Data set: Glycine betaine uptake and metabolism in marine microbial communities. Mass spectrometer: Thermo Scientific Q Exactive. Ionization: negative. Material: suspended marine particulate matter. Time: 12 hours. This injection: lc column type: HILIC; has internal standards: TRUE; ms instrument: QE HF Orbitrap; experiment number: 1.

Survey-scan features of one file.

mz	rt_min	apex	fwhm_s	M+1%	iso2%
227.9528	18.83	2.3e5	80	-	-
72.0080	18.83	1.6e5	18	-	-
286.8889	18.85	1.6e5	4	-	-
137.9395	18.85	1.1e5	12	-	-
258.4222	18.85	8.2e4	8	-	-
206.9522	18.87	2.6e5	50	-	-
92.0495	18.87	1.6e5	13	-	-
304.9208	18.87	1.4e5	21	-	-
98.9657	18.87	1.2e5	8	-	-
61.0170	18.88	3.6e5	14	-	-
165.0187	18.88	1.4e5	53	-	-
230.9674	18.88	8.2e4	9	-	-
232.9241	18.91	1.5e5	34	-	-
198.9557	18.94	1.6e5	7	-	-
257.9215	18.94	1.5e5	12	-	-
256.9113	18.96	2.0e5	36	-	-
265.9106	18.96	1.4e5	5	-	-
214.0805	18.98	2.2e5	29	-	-
80.9156	18.98	9.9e4	5	-	-
88.0028	18.99	1.4e5	14	-	-
216.0890	18.99	1.2e5	6	-	-
190.0731	18.99	1.1e5	8	-	-
173.1038	19.01	1.2e5	26	-	-
123.9011	19.02	1.7e5	57	-	-
129.0912	19.02	1.1e5	25	-	-
94.0287	19.02	9.5e4	8	-	-
165.0776	19.05	1.1e5	8	-	-
61.0169	19.07	3.3e5	19	-	-
60.9667	19.09	3.8e5	19	-	-
222.9299	19.09	9.2e4	8	-	-
256.9469	19.10	1.8e5	51	-	-
80.0106	19.12	1.4e5	11	-	-
129.0548	19.12	9.1e4	10	-	-
61.0026	19.13	5.5e5	8	-	-
61.0040	19.13	2.4e5	8	-	-
227.9504	19.13	2.3e5	45	-	-
134.9810	19.13	1.9e5	45	-	-
132.9834	19.15	5.0e5	80	-	-
150.0664	19.16	5.3e5	5	-	-
131.0354	19.16	5.3e5	6	-	-
